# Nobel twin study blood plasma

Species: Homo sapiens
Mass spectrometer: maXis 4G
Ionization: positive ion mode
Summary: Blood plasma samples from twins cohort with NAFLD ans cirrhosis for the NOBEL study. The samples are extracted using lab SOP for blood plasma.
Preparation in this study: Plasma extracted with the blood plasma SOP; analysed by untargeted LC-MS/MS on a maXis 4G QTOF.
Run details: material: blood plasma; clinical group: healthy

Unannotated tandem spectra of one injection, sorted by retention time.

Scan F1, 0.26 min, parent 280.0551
86.0844	6
96.9088	5
104.0931	36
105.0975	3
162.0282	8
164.0095	3
166.0617	26
176.0433	3
220.9891	77
280.0558	100

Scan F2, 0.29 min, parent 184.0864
84.9566	6
97.9652	6
124.0432	6
125.0165	67
126.0868	6
128.0678	5
136.0668	14
136.8905	5
137.0723	24
143.0242	5
165.0462	5
168.0978	6
169.0982	6
184.0862	100

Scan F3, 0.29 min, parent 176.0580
96.0391	5
113.0644	6
114.1032	5
115.0297	9
115.0663	4
116.0654	44
117.0670	6
118.0812	26
129.1002	3
130.0902	11
158.0830	5
159.0689	18
159.9918	3
176.0582	100

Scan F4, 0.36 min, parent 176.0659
83.0214	4
86.9901	3
102.9700	3
105.0008	2
113.0075	3
114.0519	5
116.0721	6
118.0875	18
130.0292	3
141.0711	4
144.9216	3
149.0220	5
159.0763	11
176.0668	100

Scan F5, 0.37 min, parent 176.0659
101.0293	4
105.0022	5
116.0696	12
129.8984	5
131.0044	10
134.0218	5
141.0672	5
149.0025	4
149.0209	4
151.9403	4
159.0771	12
165.0094	5
165.0598	5
176.0668	100

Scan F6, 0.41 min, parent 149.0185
75.0274	6
84.0431	8
84.9605	6
87.0250	11
90.0446	7
97.0276	7
102.0498	11
103.0585	6
104.0527	26
107.0548	7
116.9771	6
131.0520	13
133.0325	39
149.0172	100

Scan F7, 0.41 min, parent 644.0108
135.0037	11
164.9173	14
176.0671	27
188.0700	10
203.0535	34
212.9607	11
221.0181	8
226.0491	9
281.0968	16
290.9456	8
315.9452	10
319.9767	8
424.0323	11
644.0132	100

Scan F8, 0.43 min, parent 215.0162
80.9491	6
83.0210	10
84.9597	7
86.0957	10
127.0317	5
132.1020	19
140.0048	9
149.0167	5
154.0832	7
155.0935	13
156.0889	5
170.0703	6
176.0743	5
215.0158	100

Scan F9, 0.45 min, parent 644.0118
147.1145	7
149.0169	17
164.9199	16
176.0631	16
203.0528	30
221.0159	13
268.9139	8
280.0891	10
291.0017	7
294.9375	7
306.8510	8
322.8959	8
422.9124	8
644.0115	100

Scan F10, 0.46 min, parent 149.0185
84.0434	24
84.9592	36
85.0846	15
90.9024	16
102.0559	23
103.0598	17
104.0523	28
107.0467	31
108.9882	13
114.0653	16
119.0170	17
130.0590	15
133.0276	21
149.0182	100

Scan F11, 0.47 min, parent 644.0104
156.9531	12
162.0472	10
164.9210	12
166.9229	11
176.0650	31
196.8704	11
203.0518	19
204.0581	10
210.0488	14
226.0452	16
290.9505	10
317.9957	12
391.9074	10
644.0152	100

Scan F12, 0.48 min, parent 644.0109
80.9477	17
139.9769	14
164.9209	27
168.0124	10
176.0651	25
203.0517	32
213.0022	9
234.9818	20
282.8419	12
339.0320	13
340.0226	12
462.7766	12
480.8662	11
644.0109	100
